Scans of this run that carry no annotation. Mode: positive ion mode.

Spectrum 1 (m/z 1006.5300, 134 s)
m/z 110.069 intensidad 21.8
m/z 155.081 intensidad 24.5
m/z 263.139 intensidad 100.0
m/z 264.140 intensidad 20.9
m/z 367.232 intensidad 38.8
m/z 395.230 intensidad 43.2
m/z 464.214 intensidad 39.4
m/z 563.280 intensidad 26.7
m/z 808.876 intensidad 17.0
m/z 809.371 intensidad 23.3

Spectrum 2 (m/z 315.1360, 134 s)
m/z 105.070 intensidad 18.9
m/z 107.048 intensidad 27.0
m/z 123.043 intensidad 45.2
m/z 133.064 intensidad 100.0
m/z 134.068 intensidad 11.0
m/z 145.065 intensidad 31.9
m/z 146.070 intensidad 11.1
m/z 149.056 intensidad 10.7
m/z 161.054 intensidad 9.4
m/z 279.107 intensidad 13.1

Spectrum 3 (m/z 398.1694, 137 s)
m/z 172.098 intensidad 7.4
m/z 210.038 intensidad 19.8
m/z 221.107 intensidad 43.7
m/z 222.109 intensidad 7.1
m/z 247.123 intensidad 10.2
m/z 253.079 intensidad 100.0
m/z 254.083 intensidad 16.6
m/z 255.074 intensidad 3.8
m/z 279.096 intensidad 27.4
m/z 280.099 intensidad 4.7

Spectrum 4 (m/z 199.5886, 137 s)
m/z 113.107 intensidad 41.4
m/z 139.053 intensidad 98.8
m/z 140.052 intensidad 22.5
m/z 166.068 intensidad 16.4
m/z 169.066 intensidad 24.1
m/z 177.057 intensidad 41.0
m/z 179.061 intensidad 20.1
m/z 183.028 intensidad 100.0
m/z 184.027 intensidad 22.4
m/z 196.074 intensidad 50.2

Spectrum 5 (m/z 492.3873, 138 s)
m/z 128.069 intensidad 15.9
m/z 129.071 intensidad 2.3
m/z 156.100 intensidad 2.3
m/z 196.106 intensidad 3.1
m/z 281.231 intensidad 2.5
m/z 299.237 intensidad 5.9
m/z 474.359 intensidad 100.0
m/z 475.362 intensidad 28.6
m/z 476.357 intensidad 5.3

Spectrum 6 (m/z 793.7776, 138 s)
m/z 183.147 intensidad 22.3
m/z 197.128 intensidad 14.8
m/z 213.088 intensidad 100.0
m/z 230.117 intensidad 16.3
m/z 231.062 intensidad 17.4
m/z 284.123 intensidad 70.6
m/z 339.204 intensidad 35.0
m/z 443.145 intensidad 19.4
m/z 514.176 intensidad 28.4
m/z 763.926 intensidad 15.2

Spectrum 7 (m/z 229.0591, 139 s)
m/z 128.061 intensidad 40.5
m/z 129.067 intensidad 15.4
m/z 131.048 intensidad 8.9
m/z 139.053 intensidad 16.4
m/z 155.060 intensidad 10.1
m/z 157.065 intensidad 100.0
m/z 158.069 intensidad 13.6
m/z 184.052 intensidad 15.8
m/z 185.060 intensidad 28.7
m/z 200.045 intensidad 6.7

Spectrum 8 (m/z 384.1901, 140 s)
m/z 158.118 intensidad 7.7
m/z 210.036 intensidad 19.6
m/z 211.039 intensidad 3.1
m/z 221.108 intensidad 35.2
m/z 222.110 intensidad 6.1
m/z 247.123 intensidad 9.4
m/z 253.079 intensidad 100.0
m/z 254.083 intensidad 15.9
m/z 279.096 intensidad 24.8
m/z 280.097 intensidad 5.7

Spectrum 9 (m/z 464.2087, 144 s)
m/z 112.072 intensidad 2.8
m/z 137.058 intensidad 16.7
m/z 171.044 intensidad 2.9
m/z 175.078 intensidad 3.3
m/z 203.071 intensidad 100.0
m/z 204.075 intensidad 21.3
m/z 273.234 intensidad 2.6
m/z 288.160 intensidad 80.9
m/z 289.164 intensidad 16.0
m/z 290.161 intensidad 3.3

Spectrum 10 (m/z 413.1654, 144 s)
m/z 107.049 intensidad 18.9
m/z 126.090 intensidad 2.8
m/z 248.108 intensidad 7.4
m/z 252.101 intensidad 7.5
m/z 261.101 intensidad 19.5
m/z 262.108 intensidad 4.3
m/z 294.112 intensidad 5.5
m/z 367.144 intensidad 100.0
m/z 368.150 intensidad 28.8
m/z 369.156 intensidad 5.5

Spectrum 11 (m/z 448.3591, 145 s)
m/z 147.118 intensidad 4.2
m/z 161.133 intensidad 17.2
m/z 255.211 intensidad 19.2
m/z 256.212 intensidad 6.0
m/z 273.220 intensidad 46.7
m/z 274.225 intensidad 10.1
m/z 325.156 intensidad 4.3
m/z 383.295 intensidad 9.0
m/z 430.331 intensidad 100.0
m/z 431.337 intensidad 27.3

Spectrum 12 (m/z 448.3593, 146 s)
m/z 128.070 intensidad 4.8
m/z 147.118 intensidad 2.3
m/z 161.133 intensidad 6.1
m/z 255.210 intensidad 5.2
m/z 273.221 intensidad 12.7
m/z 383.295 intensidad 3.2
m/z 412.321 intensidad 2.1
m/z 430.332 intensidad 100.0
m/z 431.336 intensidad 28.3
m/z 432.336 intensidad 4.4

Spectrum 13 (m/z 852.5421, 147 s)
m/z 141.048 intensidad 63.1
m/z 331.119 intensidad 62.3
m/z 534.159 intensidad 61.5
m/z 850.462 intensidad 100.0
m/z 850.506 intensidad 88.4

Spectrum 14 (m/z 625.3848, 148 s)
m/z 393.972 intensidad 4.2
m/z 455.989 intensidad 3.2
m/z 468.250 intensidad 5.3
m/z 475.994 intensidad 3.7
m/z 477.991 intensidad 6.8
m/z 540.007 intensidad 15.6
m/z 541.009 intensidad 4.0
m/z 558.019 intensidad 5.0
m/z 622.030 intensidad 100.0
m/z 623.032 intensidad 30.9

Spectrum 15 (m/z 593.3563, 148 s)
m/z 343.163 intensidad 100.0
m/z 344.171 intensidad 73.8
m/z 345.180 intensidad 51.9
m/z 466.228 intensidad 6.1
m/z 467.233 intensidad 7.5
m/z 468.250 intensidad 37.6
m/z 469.253 intensidad 16.3
m/z 470.265 intensidad 20.6
m/z 563.321 intensidad 6.9
m/z 591.308 intensidad 17.3

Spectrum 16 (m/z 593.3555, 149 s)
m/z 343.166 intensidad 56.4
m/z 344.173 intensidad 100.0
m/z 345.176 intensidad 20.7
m/z 346.179 intensidad 3.0
m/z 466.238 intensidad 2.2
m/z 468.249 intensidad 16.1
m/z 469.255 intensidad 13.5
m/z 470.265 intensidad 3.6

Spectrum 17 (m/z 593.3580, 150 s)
m/z 166.086 intensidad 2.8
m/z 180.102 intensidad 2.3
m/z 343.165 intensidad 37.8
m/z 344.173 intensidad 69.8
m/z 345.180 intensidad 58.7
m/z 346.184 intensidad 8.1
m/z 468.249 intensidad 10.2
m/z 469.256 intensidad 10.3
m/z 470.265 intensidad 100.0
m/z 471.268 intensidad 19.0

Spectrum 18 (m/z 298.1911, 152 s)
m/z 126.090 intensidad 35.7
m/z 166.087 intensidad 60.8
m/z 180.101 intensidad 29.6
m/z 198.117 intensidad 24.6
m/z 211.122 intensidad 35.7
m/z 212.131 intensidad 43.4
m/z 213.138 intensidad 49.3
m/z 225.139 intensidad 43.9
m/z 271.146 intensidad 30.9
m/z 285.161 intensidad 100.0

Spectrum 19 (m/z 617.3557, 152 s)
m/z 148.073 intensidad 35.3
m/z 190.085 intensidad 78.4
m/z 202.084 intensidad 99.3
m/z 281.166 intensidad 15.2
m/z 315.169 intensidad 55.1
m/z 327.168 intensidad 43.4
m/z 367.165 intensidad 37.9
m/z 492.245 intensidad 100.0
m/z 493.249 intensidad 34.2
m/z 540.001 intensidad 20.3

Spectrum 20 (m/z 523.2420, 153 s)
m/z 107.048 intensidad 38.0
m/z 188.072 intensidad 13.1
m/z 236.107 intensidad 36.6
m/z 237.110 intensidad 9.5
m/z 252.105 intensidad 7.2
m/z 272.152 intensidad 7.1
m/z 294.112 intensidad 100.0
m/z 295.116 intensidad 26.5
m/z 400.156 intensidad 24.2
m/z 401.161 intensidad 7.4

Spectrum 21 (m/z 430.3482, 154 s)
m/z 100.074 intensidad 13.6
m/z 128.070 intensidad 100.0
m/z 140.107 intensidad 9.2
m/z 156.103 intensidad 11.9
m/z 161.131 intensidad 28.2
m/z 201.169 intensidad 6.4
m/z 255.212 intensidad 28.6
m/z 273.221 intensidad 18.4
m/z 274.219 intensidad 6.9
m/z 412.325 intensidad 6.4

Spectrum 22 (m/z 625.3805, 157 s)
m/z 393.972 intensidad 4.2
m/z 468.249 intensidad 6.4
m/z 475.994 intensidad 3.5
m/z 477.990 intensidad 6.3
m/z 540.006 intensidad 14.2
m/z 541.009 intensidad 4.0
m/z 558.017 intensidad 5.5
m/z 593.334 intensidad 3.9
m/z 622.029 intensidad 100.0
m/z 623.032 intensidad 32.1

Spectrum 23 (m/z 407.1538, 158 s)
m/z 258.033 intensidad 21.2
m/z 260.031 intensidad 6.3
m/z 286.027 intensidad 100.0
m/z 287.030 intensidad 17.1
m/z 288.025 intensidad 29.8
m/z 289.026 intensidad 3.7
m/z 318.053 intensidad 15.7
m/z 319.053 intensidad 4.0
m/z 320.051 intensidad 5.5
m/z 364.093 intensidad 4.0

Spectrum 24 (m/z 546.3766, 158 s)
m/z 110.070 intensidad 27.8
m/z 156.077 intensidad 100.0
m/z 157.078 intensidad 7.4
m/z 337.251 intensidad 16.4
m/z 492.321 intensidad 36.5
m/z 493.327 intensidad 15.0
m/z 510.333 intensidad 37.6
m/z 511.337 intensidad 12.9
m/z 528.344 intensidad 25.1
m/z 529.339 intensidad 9.9

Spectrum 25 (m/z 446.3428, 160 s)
m/z 128.070 intensidad 5.4
m/z 161.133 intensidad 11.1
m/z 255.208 intensidad 5.0
m/z 271.206 intensidad 14.8
m/z 273.221 intensidad 7.7
m/z 381.276 intensidad 3.7
m/z 428.315 intensidad 100.0
m/z 429.320 intensidad 25.6
m/z 430.331 intensidad 29.7
m/z 431.337 intensidad 8.7

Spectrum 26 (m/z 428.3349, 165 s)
m/z 97.010 intensidad 16.6
m/z 100.078 intensidad 20.9
m/z 128.070 intensidad 100.0
m/z 129.069 intensidad 30.2
m/z 150.979 intensidad 18.7
m/z 161.136 intensidad 58.3
m/z 197.133 intensidad 17.9
m/z 271.198 intensidad 27.0
m/z 331.218 intensidad 20.2

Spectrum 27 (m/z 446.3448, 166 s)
m/z 128.070 intensidad 26.6
m/z 156.102 intensidad 8.8
m/z 161.134 intensidad 15.1
m/z 255.210 intensidad 12.4
m/z 271.204 intensidad 3.7
m/z 273.223 intensidad 17.0
m/z 428.317 intensidad 64.1
m/z 429.320 intensidad 21.2
m/z 430.332 intensidad 100.0
m/z 431.336 intensidad 20.2

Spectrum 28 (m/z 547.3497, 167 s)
m/z 126.091 intensidad 5.9
m/z 225.138 intensidad 8.6
m/z 271.143 intensidad 7.5
m/z 272.152 intensidad 39.4
m/z 273.154 intensidad 6.4
m/z 297.160 intensidad 38.1
m/z 298.168 intensidad 100.0
m/z 299.173 intensidad 24.3
m/z 422.244 intensidad 60.2
m/z 423.248 intensidad 24.9

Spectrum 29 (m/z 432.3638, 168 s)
m/z 147.119 intensidad 9.8
m/z 161.131 intensidad 24.9
m/z 255.210 intensidad 46.0
m/z 273.223 intensidad 92.7
m/z 274.225 intensidad 16.9
m/z 385.309 intensidad 10.4
m/z 414.266 intensidad 7.9
m/z 414.338 intensidad 100.0
m/z 415.343 intensidad 30.9
m/z 416.346 intensidad 9.0

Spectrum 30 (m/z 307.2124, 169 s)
m/z 121.090 intensidad 7.2
m/z 122.096 intensidad 87.5
m/z 123.097 intensidad 10.2
m/z 126.091 intensidad 14.1
m/z 164.106 intensidad 19.8
m/z 180.105 intensidad 7.1
m/z 182.117 intensidad 100.0
m/z 183.124 intensidad 15.8
m/z 247.180 intensidad 22.8
m/z 248.185 intensidad 7.0

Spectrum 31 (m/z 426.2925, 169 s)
m/z 122.096 intensidad 9.6
m/z 178.089 intensidad 3.9
m/z 180.104 intensidad 10.2
m/z 241.170 intensidad 5.1
m/z 271.141 intensidad 4.8
m/z 272.148 intensidad 8.3
m/z 300.184 intensidad 16.5
m/z 301.191 intensidad 100.0
m/z 302.194 intensidad 32.3
m/z 303.195 intensidad 8.7

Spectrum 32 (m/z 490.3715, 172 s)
m/z 135.081 intensidad 26.2
m/z 147.080 intensidad 13.6
m/z 149.096 intensidad 16.1
m/z 161.132 intensidad 34.6
m/z 255.211 intensidad 36.5
m/z 273.222 intensidad 100.0
m/z 274.224 intensidad 16.5
m/z 383.295 intensidad 8.1
m/z 412.323 intensidad 30.9
m/z 443.316 intensidad 16.6

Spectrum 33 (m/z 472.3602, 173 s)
m/z 135.079 intensidad 25.1
m/z 147.080 intensidad 19.0
m/z 147.112 intensidad 11.1
m/z 149.098 intensidad 24.2
m/z 161.133 intensidad 45.0
m/z 215.177 intensidad 10.2
m/z 255.211 intensidad 44.4
m/z 273.221 intensidad 100.0
m/z 274.226 intensidad 19.5
m/z 412.320 intensidad 31.2

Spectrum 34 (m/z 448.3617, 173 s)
m/z 161.133 intensidad 15.8
m/z 255.211 intensidad 25.9
m/z 271.209 intensidad 11.5
m/z 273.220 intensidad 35.9
m/z 274.227 intensidad 9.3
m/z 412.320 intensidad 7.7
m/z 428.315 intensidad 23.3
m/z 429.314 intensidad 14.9
m/z 430.332 intensidad 100.0
m/z 431.333 intensidad 30.2

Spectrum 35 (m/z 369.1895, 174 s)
m/z 145.102 intensidad 37.6
m/z 157.102 intensidad 62.3
m/z 159.119 intensidad 16.8
m/z 171.119 intensidad 23.6
m/z 183.117 intensidad 16.4
m/z 197.132 intensidad 84.9
m/z 211.147 intensidad 16.4
m/z 213.165 intensidad 100.0
m/z 214.164 intensidad 22.6
m/z 253.195 intensidad 62.0

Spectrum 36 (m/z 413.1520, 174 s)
m/z 112.075 intensidad 24.6
m/z 142.940 intensidad 100.0
m/z 159.113 intensidad 16.4
m/z 161.138 intensidad 13.2
m/z 173.130 intensidad 12.5
m/z 197.134 intensidad 14.1
m/z 202.106 intensidad 12.5
m/z 213.167 intensidad 20.5
m/z 253.194 intensidad 24.5
m/z 254.201 intensidad 17.9

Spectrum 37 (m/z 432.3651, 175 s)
m/z 112.076 intensidad 12.8
m/z 124.111 intensidad 2.2
m/z 161.133 intensidad 7.3
m/z 255.210 intensidad 5.2
m/z 273.222 intensidad 7.8
m/z 274.224 intensidad 2.0
m/z 396.328 intensidad 2.4
m/z 414.338 intensidad 100.0
m/z 415.340 intensidad 29.6
m/z 416.346 intensidad 6.5

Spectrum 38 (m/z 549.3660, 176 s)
m/z 166.084 intensidad 5.5
m/z 299.177 intensidad 61.6
m/z 300.182 intensidad 22.6
m/z 301.191 intensidad 91.8
m/z 302.195 intensidad 16.7
m/z 423.252 intensidad 5.0
m/z 424.260 intensidad 100.0
m/z 425.263 intensidad 31.5
m/z 426.276 intensidad 80.5
m/z 427.279 intensidad 22.5

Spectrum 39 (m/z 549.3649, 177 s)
m/z 166.086 intensidad 6.4
m/z 180.101 intensidad 5.1
m/z 299.175 intensidad 41.5
m/z 300.183 intensidad 67.3
m/z 301.190 intensidad 100.0
m/z 302.194 intensidad 20.3
m/z 424.259 intensidad 89.6
m/z 425.264 intensidad 35.1
m/z 426.275 intensidad 73.3
m/z 427.278 intensidad 18.6

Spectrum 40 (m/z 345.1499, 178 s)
m/z 165.069 intensidad 22.4
m/z 166.077 intensidad 55.6
m/z 167.081 intensidad 7.8
m/z 193.076 intensidad 5.0
m/z 201.046 intensidad 100.0
m/z 202.051 intensidad 12.7
m/z 203.044 intensidad 25.0

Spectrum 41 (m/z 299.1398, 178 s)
m/z 91.053 intensidad 10.6
m/z 107.048 intensidad 100.0
m/z 133.066 intensidad 56.8
m/z 134.069 intensidad 9.5
m/z 145.066 intensidad 18.0
m/z 217.100 intensidad 5.4
m/z 231.085 intensidad 5.8
m/z 245.095 intensidad 14.0
m/z 248.085 intensidad 10.8
m/z 263.104 intensidad 9.3

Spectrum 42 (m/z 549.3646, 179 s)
m/z 299.176 intensidad 48.7
m/z 300.183 intensidad 100.0
m/z 301.187 intensidad 19.8
m/z 302.190 intensidad 2.0
m/z 424.260 intensidad 11.3
m/z 425.267 intensidad 17.9
m/z 426.272 intensidad 5.6

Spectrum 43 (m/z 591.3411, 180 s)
m/z 299.139 intensidad 38.6
m/z 300.142 intensidad 8.0
m/z 301.151 intensidad 2.2
m/z 406.214 intensidad 2.6
m/z 464.219 intensidad 4.9
m/z 465.224 intensidad 3.2
m/z 466.234 intensidad 100.0
m/z 467.238 intensidad 30.8
m/z 468.240 intensidad 4.9

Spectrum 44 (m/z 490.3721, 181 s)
m/z 161.132 intensidad 29.3
m/z 255.211 intensidad 26.3
m/z 273.222 intensidad 69.2
m/z 274.226 intensidad 12.0
m/z 383.294 intensidad 31.0
m/z 412.321 intensidad 41.5
m/z 413.325 intensidad 10.6
m/z 430.332 intensidad 100.0
m/z 431.336 intensidad 27.1
m/z 472.341 intensidad 17.5

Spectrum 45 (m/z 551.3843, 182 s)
m/z 299.176 intensidad 11.6
m/z 300.183 intensidad 26.3
m/z 301.191 intensidad 56.7
m/z 302.194 intensidad 10.4
m/z 424.259 intensidad 2.0
m/z 425.269 intensidad 3.9
m/z 426.276 intensidad 100.0
m/z 427.278 intensidad 28.1
m/z 428.281 intensidad 4.6
m/z 549.343 intensidad 4.1

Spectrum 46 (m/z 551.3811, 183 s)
m/z 126.089 intensidad 2.4
m/z 166.086 intensidad 2.6
m/z 180.102 intensidad 2.8
m/z 299.175 intensidad 3.5
m/z 300.184 intensidad 9.6
m/z 301.191 intensidad 64.6
m/z 302.195 intensidad 13.9
m/z 426.275 intensidad 100.0
m/z 427.278 intensidad 27.7
m/z 428.280 intensidad 4.0

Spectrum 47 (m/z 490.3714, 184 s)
m/z 161.132 intensidad 18.9
m/z 255.211 intensidad 20.3
m/z 273.222 intensidad 55.0
m/z 274.225 intensidad 11.2
m/z 383.295 intensidad 31.0
m/z 412.321 intensidad 33.3
m/z 413.324 intensidad 10.1
m/z 430.332 intensidad 100.0
m/z 431.335 intensidad 29.4
m/z 472.343 intensidad 15.5

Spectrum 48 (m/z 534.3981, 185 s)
m/z 281.228 intensidad 15.5
m/z 299.238 intensidad 30.3
m/z 300.241 intensidad 9.6
m/z 317.248 intensidad 19.9
m/z 427.321 intensidad 23.3
m/z 456.348 intensidad 30.8
m/z 457.355 intensidad 9.2
m/z 474.357 intensidad 100.0
m/z 475.359 intensidad 24.3
m/z 516.368 intensidad 14.6

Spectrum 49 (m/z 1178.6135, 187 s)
m/z 126.053 intensidad 22.2
m/z 144.065 intensidad 18.2
m/z 167.033 intensidad 22.7
m/z 186.077 intensidad 33.6
m/z 189.089 intensidad 29.3
m/z 197.048 intensidad 14.8
m/z 204.087 intensidad 57.4
m/z 217.080 intensidad 36.3
m/z 274.094 intensidad 100.0
m/z 292.102 intensidad 25.0

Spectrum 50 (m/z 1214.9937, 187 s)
m/z 126.053 intensidad 10.6
m/z 144.064 intensidad 12.6
m/z 167.033 intensidad 12.8
m/z 186.076 intensidad 30.6
m/z 197.048 intensidad 14.4
m/z 204.088 intensidad 24.9
m/z 217.083 intensidad 19.9
m/z 274.093 intensidad 100.0
m/z 275.097 intensidad 12.5
m/z 292.103 intensidad 29.2

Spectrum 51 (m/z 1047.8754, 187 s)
m/z 126.054 intensidad 20.0
m/z 144.065 intensidad 20.0
m/z 186.078 intensidad 33.7
m/z 189.087 intensidad 27.6
m/z 204.085 intensidad 24.5
m/z 217.083 intensidad 32.7
m/z 274.092 intensidad 100.0
m/z 288.123 intensidad 18.0
m/z 292.105 intensidad 19.3
m/z 316.113 intensidad 16.6

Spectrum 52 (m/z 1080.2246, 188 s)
m/z 144.064 intensidad 14.0
m/z 155.068 intensidad 14.9
m/z 186.077 intensidad 19.0
m/z 189.090 intensidad 13.2
m/z 217.081 intensidad 43.5
m/z 256.081 intensidad 15.1
m/z 274.093 intensidad 100.0
m/z 275.094 intensidad 15.0
m/z 292.103 intensidad 33.2
m/z 316.118 intensidad 13.5

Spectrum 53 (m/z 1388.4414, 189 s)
m/z 126.053 intensidad 22.8
m/z 138.056 intensidad 15.2
m/z 155.071 intensidad 14.4
m/z 167.033 intensidad 24.2
m/z 186.073 intensidad 23.3
m/z 204.087 intensidad 75.7
m/z 217.083 intensidad 14.5
m/z 256.080 intensidad 19.6
m/z 274.090 intensidad 100.0
m/z 292.107 intensidad 38.9

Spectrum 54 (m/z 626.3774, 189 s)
m/z 393.973 intensidad 3.7
m/z 414.299 intensidad 6.0
m/z 477.984 intensidad 3.6
m/z 478.996 intensidad 3.6
m/z 540.018 intensidad 3.0
m/z 541.008 intensidad 13.0
m/z 542.013 intensidad 5.5
m/z 622.031 intensidad 3.9
m/z 623.032 intensidad 100.0
m/z 624.032 intensidad 38.1

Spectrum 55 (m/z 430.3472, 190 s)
m/z 112.076 intensidad 15.9
m/z 147.112 intensidad 3.9
m/z 149.093 intensidad 3.3
m/z 161.132 intensidad 10.5
m/z 255.213 intensidad 3.7
m/z 271.206 intensidad 5.8
m/z 273.227 intensidad 6.2
m/z 412.320 intensidad 100.0
m/z 413.325 intensidad 30.8
m/z 414.331 intensidad 8.6

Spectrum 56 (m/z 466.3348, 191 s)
m/z 158.079 intensidad 22.6
m/z 199.150 intensidad 38.7
m/z 209.133 intensidad 44.8
m/z 213.163 intensidad 44.5
m/z 227.143 intensidad 46.9
m/z 227.181 intensidad 22.3
m/z 319.242 intensidad 56.2
m/z 337.252 intensidad 100.0
m/z 338.258 intensidad 22.7
m/z 412.287 intensidad 75.4

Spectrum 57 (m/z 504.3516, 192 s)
m/z 100.042 intensidad 20.8
m/z 161.132 intensidad 44.7
m/z 179.070 intensidad 20.9
m/z 255.213 intensidad 42.7
m/z 273.221 intensidad 100.0
m/z 274.219 intensidad 25.0
m/z 426.300 intensidad 24.6
m/z 444.309 intensidad 64.3
m/z 445.313 intensidad 19.4
m/z 486.305 intensidad 14.7

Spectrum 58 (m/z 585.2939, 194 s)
m/z 227.119 intensidad 13.2
m/z 282.115 intensidad 14.1
m/z 285.124 intensidad 73.5
m/z 286.128 intensidad 18.7
m/z 287.139 intensidad 31.4
m/z 299.140 intensidad 100.0
m/z 300.141 intensidad 13.2
m/z 301.154 intensidad 13.4
m/z 558.013 intensidad 15.1
m/z 568.247 intensidad 29.4

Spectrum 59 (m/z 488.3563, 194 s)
m/z 161.132 intensidad 20.1
m/z 271.207 intensidad 66.4
m/z 272.209 intensidad 18.6
m/z 381.279 intensidad 27.1
m/z 382.281 intensidad 13.2
m/z 410.307 intensidad 39.1
m/z 411.308 intensidad 9.4
m/z 428.314 intensidad 100.0
m/z 429.318 intensidad 22.0
m/z 470.326 intensidad 19.8

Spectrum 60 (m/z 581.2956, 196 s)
m/z 270.135 intensidad 49.7
m/z 281.104 intensidad 54.9
m/z 300.183 intensidad 56.4
m/z 307.132 intensidad 49.7
m/z 385.104 intensidad 49.7
m/z 388.196 intensidad 81.5
m/z 521.237 intensidad 51.8
m/z 538.250 intensidad 100.0
m/z 539.275 intensidad 72.8
m/z 579.361 intensidad 91.3

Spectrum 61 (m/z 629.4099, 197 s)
m/z 161.134 intensidad 12.7
m/z 173.133 intensidad 15.8
m/z 227.187 intensidad 9.3
m/z 363.302 intensidad 12.9
m/z 364.308 intensidad 12.6
m/z 381.314 intensidad 100.0
m/z 382.319 intensidad 31.9
m/z 399.328 intensidad 75.6
m/z 400.329 intensidad 22.3
m/z 417.327 intensidad 11.5

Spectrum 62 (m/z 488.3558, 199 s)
m/z 161.132 intensidad 24.3
m/z 271.206 intensidad 75.5
m/z 272.209 intensidad 15.5
m/z 381.278 intensidad 35.9
m/z 382.285 intensidad 10.0
m/z 410.305 intensidad 35.2
m/z 411.309 intensidad 12.0
m/z 428.316 intensidad 100.0
m/z 429.320 intensidad 26.8
m/z 470.326 intensidad 13.1

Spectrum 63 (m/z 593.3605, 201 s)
m/z 126.093 intensidad 2.9
m/z 180.101 intensidad 60.9
m/z 181.107 intensidad 3.5
m/z 184.075 intensidad 3.5
m/z 299.054 intensidad 3.8
m/z 301.156 intensidad 100.0
m/z 302.160 intensidad 20.1
m/z 303.168 intensidad 4.0
m/z 466.233 intensidad 3.9
m/z 470.256 intensidad 4.1

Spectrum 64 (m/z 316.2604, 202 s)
m/z 85.028 intensidad 100.0
m/z 86.031 intensidad 10.1
m/z 98.977 intensidad 5.4
m/z 129.075 intensidad 12.8
m/z 144.099 intensidad 24.6
m/z 145.103 intensidad 7.1
m/z 161.131 intensidad 7.7
m/z 185.135 intensidad 7.0
m/z 257.172 intensidad 23.4
m/z 258.175 intensidad 7.7

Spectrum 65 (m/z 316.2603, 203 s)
m/z 85.027 intensidad 100.0
m/z 86.031 intensidad 4.0
m/z 131.976 intensidad 2.1
m/z 144.101 intensidad 19.0
m/z 155.143 intensidad 7.6
m/z 257.175 intensidad 14.7
m/z 258.176 intensidad 2.7
m/z 279.261 intensidad 2.1

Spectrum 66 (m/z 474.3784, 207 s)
m/z 149.096 intensidad 19.2
m/z 161.132 intensidad 24.4
m/z 163.112 intensidad 11.8
m/z 255.211 intensidad 25.6
m/z 273.220 intensidad 100.0
m/z 274.225 intensidad 17.2
m/z 385.310 intensidad 28.1
m/z 414.336 intensidad 89.8
m/z 415.338 intensidad 28.4
m/z 456.348 intensidad 11.6

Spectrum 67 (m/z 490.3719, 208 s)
m/z 255.211 intensidad 35.1
m/z 273.221 intensidad 48.9
m/z 274.226 intensidad 10.1
m/z 383.295 intensidad 30.3
m/z 384.297 intensidad 8.5
m/z 412.321 intensidad 33.3
m/z 413.324 intensidad 8.8
m/z 430.332 intensidad 100.0
m/z 431.335 intensidad 29.0
m/z 472.343 intensidad 15.4

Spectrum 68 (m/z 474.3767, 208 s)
m/z 149.096 intensidad 19.4
m/z 161.131 intensidad 29.3
m/z 163.111 intensidad 12.9
m/z 255.209 intensidad 22.7
m/z 273.221 intensidad 100.0
m/z 274.224 intensidad 17.8
m/z 385.310 intensidad 22.1
m/z 396.327 intensidad 14.4
m/z 414.337 intensidad 86.1
m/z 415.340 intensidad 23.6

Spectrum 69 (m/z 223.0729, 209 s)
m/z 169.036 intensidad 40.3
m/z 191.001 intensidad 82.1
m/z 191.998 intensidad 17.7
m/z 192.998 intensidad 11.8
m/z 198.992 intensidad 12.5
m/z 207.029 intensidad 100.0
m/z 208.031 intensidad 29.1
m/z 209.011 intensidad 97.5
m/z 210.011 intensidad 23.3
m/z 211.006 intensidad 13.9

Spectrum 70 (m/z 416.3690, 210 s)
m/z 126.127 intensidad 11.6
m/z 147.116 intensidad 17.0
m/z 161.132 intensidad 100.0
m/z 162.136 intensidad 14.0
m/z 255.210 intensidad 69.3
m/z 256.214 intensidad 14.7
m/z 273.222 intensidad 88.3
m/z 274.224 intensidad 14.6
m/z 398.341 intensidad 82.3
m/z 399.343 intensidad 24.5

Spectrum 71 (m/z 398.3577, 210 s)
m/z 98.095 intensidad 100.0

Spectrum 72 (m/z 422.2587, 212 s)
m/z 108.078 intensidad 8.2
m/z 126.088 intensidad 3.5
m/z 130.065 intensidad 100.0
m/z 131.069 intensidad 13.4
m/z 150.091 intensidad 5.0
m/z 168.102 intensidad 35.1
m/z 169.103 intensidad 4.2
m/z 180.101 intensidad 40.2
m/z 181.106 intensidad 6.3
m/z 293.181 intensidad 3.3

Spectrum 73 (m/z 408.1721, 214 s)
m/z 185.097 intensidad 3.8
m/z 206.083 intensidad 5.3
m/z 207.092 intensidad 3.0
m/z 235.086 intensidad 3.5
m/z 263.081 intensidad 100.0
m/z 264.084 intensidad 14.7
m/z 281.093 intensidad 21.9
m/z 291.078 intensidad 5.3
m/z 309.086 intensidad 18.8
m/z 310.091 intensidad 4.0

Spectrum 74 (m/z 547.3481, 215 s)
m/z 255.150 intensidad 38.3
m/z 256.153 intensidad 7.3
m/z 271.145 intensidad 2.1
m/z 362.223 intensidad 2.5
m/z 422.244 intensidad 100.0
m/z 423.247 intensidad 28.1
m/z 424.252 intensidad 3.8

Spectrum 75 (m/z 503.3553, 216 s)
m/z 161.131 intensidad 3.5
m/z 255.186 intensidad 100.0
m/z 256.191 intensidad 48.5
m/z 257.193 intensidad 13.1
m/z 273.222 intensidad 11.1
m/z 378.261 intensidad 5.6
m/z 379.262 intensidad 8.7
m/z 380.270 intensidad 12.9
m/z 381.278 intensidad 8.7
m/z 444.310 intensidad 12.6

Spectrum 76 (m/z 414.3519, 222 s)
m/z 119.083 intensidad 13.3
m/z 126.128 intensidad 13.3
m/z 147.118 intensidad 16.1
m/z 161.130 intensidad 100.0
m/z 255.211 intensidad 22.8
m/z 271.203 intensidad 86.6
m/z 272.210 intensidad 17.6
m/z 273.217 intensidad 11.6
m/z 396.324 intensidad 71.2
m/z 397.325 intensidad 18.8

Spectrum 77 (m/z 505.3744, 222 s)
m/z 241.172 intensidad 10.6
m/z 255.183 intensidad 100.0
m/z 256.192 intensidad 85.7
m/z 257.193 intensidad 20.7
m/z 339.226 intensidad 4.1
m/z 378.252 intensidad 6.6
m/z 380.269 intensidad 12.0
m/z 381.275 intensidad 19.2
m/z 382.282 intensidad 10.0
m/z 503.336 intensidad 12.7

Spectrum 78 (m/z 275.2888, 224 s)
m/z 88.074 intensidad 19.3
m/z 102.092 intensidad 25.5
m/z 103.092 intensidad 6.0
m/z 106.086 intensidad 30.0
m/z 137.062 intensidad 11.5
m/z 212.238 intensidad 7.5
m/z 230.250 intensidad 20.3
m/z 231.253 intensidad 5.6
m/z 256.263 intensidad 100.0
m/z 257.270 intensidad 12.4

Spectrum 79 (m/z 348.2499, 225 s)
m/z 130.064 intensidad 24.8
m/z 149.071 intensidad 50.1
m/z 175.086 intensidad 100.0
m/z 192.065 intensidad 34.4
m/z 218.083 intensidad 67.2
m/z 221.092 intensidad 61.7
m/z 244.205 intensidad 29.3
m/z 270.182 intensidad 28.3
m/z 287.214 intensidad 54.4
m/z 330.207 intensidad 21.0

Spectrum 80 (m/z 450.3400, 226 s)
m/z 158.081 intensidad 33.9
m/z 161.132 intensidad 32.8
m/z 175.147 intensidad 29.9
m/z 177.128 intensidad 24.6
m/z 201.163 intensidad 59.5
m/z 215.179 intensidad 36.4
m/z 321.257 intensidad 52.9
m/z 339.269 intensidad 86.0
m/z 414.300 intensidad 100.0
m/z 415.302 intensidad 27.1

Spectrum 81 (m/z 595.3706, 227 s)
m/z 124.073 intensidad 5.2
m/z 126.090 intensidad 2.1
m/z 166.088 intensidad 2.3
m/z 180.101 intensidad 100.0
m/z 181.104 intensidad 10.7
m/z 303.171 intensidad 18.8
m/z 304.172 intensidad 4.8
m/z 305.187 intensidad 2.0
m/z 345.180 intensidad 5.6
m/z 470.261 intensidad 7.1

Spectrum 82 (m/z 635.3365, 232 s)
m/z 180.103 intensidad 10.0
m/z 242.072 intensidad 14.0
m/z 331.135 intensidad 18.2
m/z 349.146 intensidad 49.1
m/z 350.154 intensidad 10.0
m/z 367.155 intensidad 100.0
m/z 368.158 intensidad 38.7
m/z 379.143 intensidad 9.7
m/z 456.215 intensidad 34.1
m/z 510.231 intensidad 23.5

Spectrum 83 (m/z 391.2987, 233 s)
m/z 107.084 intensidad 17.7
m/z 147.116 intensidad 21.9
m/z 159.117 intensidad 19.3
m/z 201.164 intensidad 28.5
m/z 213.165 intensidad 18.9
m/z 215.179 intensidad 100.0
m/z 309.259 intensidad 21.4
m/z 327.267 intensidad 39.6
m/z 337.254 intensidad 15.8
m/z 355.263 intensidad 23.4

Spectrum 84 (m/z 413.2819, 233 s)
m/z 121.099 intensidad 40.0
m/z 161.127 intensidad 48.8
m/z 163.149 intensidad 43.6
m/z 185.130 intensidad 39.4
m/z 201.164 intensidad 90.0
m/z 211.149 intensidad 44.5
m/z 213.161 intensidad 52.1
m/z 215.179 intensidad 100.0
m/z 229.197 intensidad 41.5
m/z 339.272 intensidad 87.5

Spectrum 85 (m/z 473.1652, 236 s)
m/z 159.120 intensidad 64.0
m/z 161.133 intensidad 88.9
m/z 177.171 intensidad 91.6
m/z 187.148 intensidad 85.4
m/z 189.166 intensidad 61.8
m/z 199.148 intensidad 60.0
m/z 201.161 intensidad 100.0
m/z 205.158 intensidad 93.8
m/z 219.175 intensidad 85.8
m/z 361.143 intensidad 59.6

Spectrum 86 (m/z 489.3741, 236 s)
m/z 121.100 intensidad 20.4
m/z 175.146 intensidad 28.4
m/z 177.162 intensidad 23.1
m/z 187.146 intensidad 31.2
m/z 189.164 intensidad 67.9
m/z 201.163 intensidad 78.4
m/z 205.159 intensidad 100.0
m/z 219.174 intensidad 27.0
m/z 407.329 intensidad 50.7
m/z 425.341 intensidad 28.3

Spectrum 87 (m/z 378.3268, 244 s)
m/z 95.063 intensidad 10.7
m/z 122.084 intensidad 6.8
m/z 135.094 intensidad 7.0
m/z 137.107 intensidad 6.3
m/z 185.132 intensidad 6.5
m/z 305.294 intensidad 100.0
m/z 306.298 intensidad 18.4
m/z 332.310 intensidad 31.2
m/z 333.309 intensidad 8.1
m/z 334.318 intensidad 12.0

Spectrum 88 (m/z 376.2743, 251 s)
m/z 147.116 intensidad 9.9
m/z 201.163 intensidad 9.9
m/z 208.145 intensidad 16.9
m/z 209.129 intensidad 76.1
m/z 218.128 intensidad 35.8
m/z 275.176 intensidad 36.3
m/z 292.203 intensidad 85.6
m/z 293.188 intensidad 49.9
m/z 302.186 intensidad 100.0
m/z 303.192 intensidad 16.0

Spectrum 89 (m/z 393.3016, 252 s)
m/z 209.125 intensidad 9.8
m/z 210.113 intensidad 3.4
m/z 275.179 intensidad 4.3
m/z 292.203 intensidad 12.8
m/z 293.186 intensidad 7.8
m/z 294.192 intensidad 4.0
m/z 300.980 intensidad 3.6
m/z 302.181 intensidad 16.6
m/z 376.260 intensidad 100.0
m/z 377.259 intensidad 20.5

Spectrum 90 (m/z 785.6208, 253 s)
m/z 135.121 intensidad 7.7
m/z 235.169 intensidad 8.3
m/z 247.167 intensidad 7.4
m/z 321.251 intensidad 7.5
m/z 339.265 intensidad 17.5
m/z 357.279 intensidad 100.0
m/z 358.283 intensidad 22.9
m/z 359.290 intensidad 5.8
m/z 375.291 intensidad 6.5
m/z 503.371 intensidad 12.1

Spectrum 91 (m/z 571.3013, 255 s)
m/z 141.124 intensidad 2.9
m/z 143.054 intensidad 3.6
m/z 171.039 intensidad 3.3
m/z 201.054 intensidad 49.4
m/z 202.055 intensidad 6.4
m/z 265.103 intensidad 3.7
m/z 286.145 intensidad 100.0
m/z 287.151 intensidad 22.0
m/z 288.143 intensidad 5.3
m/z 326.135 intensidad 3.4

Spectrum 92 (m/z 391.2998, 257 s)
m/z 145.101 intensidad 76.9
m/z 149.133 intensidad 25.6
m/z 199.149 intensidad 33.7
m/z 201.164 intensidad 26.2
m/z 213.165 intensidad 28.5
m/z 215.180 intensidad 29.4
m/z 309.258 intensidad 100.0
m/z 310.261 intensidad 19.9
m/z 337.252 intensidad 20.0
m/z 355.264 intensidad 43.9

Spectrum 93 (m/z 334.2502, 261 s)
m/z 86.094 intensidad 61.6
m/z 112.074 intensidad 40.2
m/z 123.043 intensidad 100.0
m/z 154.119 intensidad 15.0
m/z 173.128 intensidad 13.0
m/z 196.869 intensidad 14.3

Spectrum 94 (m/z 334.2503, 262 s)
m/z 86.096 intensidad 88.0
m/z 107.049 intensidad 9.3
m/z 112.076 intensidad 20.1
m/z 123.044 intensidad 100.0
m/z 137.059 intensidad 11.5
m/z 150.066 intensidad 8.5
m/z 154.125 intensidad 8.0
m/z 163.076 intensidad 8.5
m/z 189.095 intensidad 8.9
m/z 224.201 intensidad 14.1

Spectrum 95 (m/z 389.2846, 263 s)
m/z 145.100 intensidad 37.6
m/z 147.117 intensidad 93.6
m/z 161.132 intensidad 20.2
m/z 197.132 intensidad 21.9
m/z 199.148 intensidad 39.9
m/z 213.163 intensidad 33.9
m/z 307.243 intensidad 20.6
m/z 325.252 intensidad 100.0
m/z 335.237 intensidad 20.6
m/z 353.250 intensidad 25.2

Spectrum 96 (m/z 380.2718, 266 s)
m/z 93.071 intensidad 9.8
m/z 107.087 intensidad 4.5
m/z 199.149 intensidad 4.7
m/z 223.089 intensidad 4.8
m/z 247.933 intensidad 7.2
m/z 262.249 intensidad 13.3
m/z 264.267 intensidad 100.0
m/z 265.271 intensidad 15.0
m/z 332.219 intensidad 6.9
m/z 378.134 intensidad 4.3

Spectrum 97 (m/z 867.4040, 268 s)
m/z 121.061 intensidad 3.0
m/z 159.091 intensidad 3.3
m/z 221.102 intensidad 3.2
m/z 437.195 intensidad 100.0
m/z 438.198 intensidad 15.3
m/z 439.208 intensidad 4.1
m/z 453.168 intensidad 77.0
m/z 454.177 intensidad 14.1
m/z 455.171 intensidad 8.3
m/z 621.986 intensidad 3.1

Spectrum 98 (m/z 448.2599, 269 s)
m/z 120.969 intensidad 7.4
m/z 190.962 intensidad 11.2
m/z 195.003 intensidad 35.1
m/z 255.207 intensidad 7.6
m/z 285.242 intensidad 98.5
m/z 286.239 intensidad 22.4
m/z 325.235 intensidad 9.2
m/z 387.189 intensidad 14.6
m/z 405.201 intensidad 100.0
m/z 406.207 intensidad 19.9

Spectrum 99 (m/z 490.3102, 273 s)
m/z 104.106 intensidad 65.9
m/z 146.981 intensidad 28.5
m/z 176.995 intensidad 5.7
m/z 184.071 intensidad 11.6
m/z 285.242 intensidad 37.7
m/z 286.244 intensidad 9.7
m/z 387.191 intensidad 7.2
m/z 431.216 intensidad 100.0
m/z 432.217 intensidad 27.2
m/z 450.293 intensidad 5.4

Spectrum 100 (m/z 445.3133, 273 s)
m/z 121.064 intensidad 31.5
m/z 165.126 intensidad 24.4
m/z 173.097 intensidad 34.4
m/z 183.119 intensidad 30.3
m/z 245.155 intensidad 27.6
m/z 265.160 intensidad 27.7
m/z 391.265 intensidad 25.7
m/z 409.274 intensidad 63.7
m/z 427.287 intensidad 100.0
m/z 428.286 intensidad 34.3

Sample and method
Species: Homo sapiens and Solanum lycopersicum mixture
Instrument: maXis
Study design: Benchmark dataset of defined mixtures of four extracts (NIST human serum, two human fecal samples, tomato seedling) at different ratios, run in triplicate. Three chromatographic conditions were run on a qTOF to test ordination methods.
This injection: serum percent: 75; extract: 70/30 methanol/water, SPE Oasis HLB; material: mixture of human serum (NIST SRM 1950), human fecal extracts and tomato seedling extract
Study: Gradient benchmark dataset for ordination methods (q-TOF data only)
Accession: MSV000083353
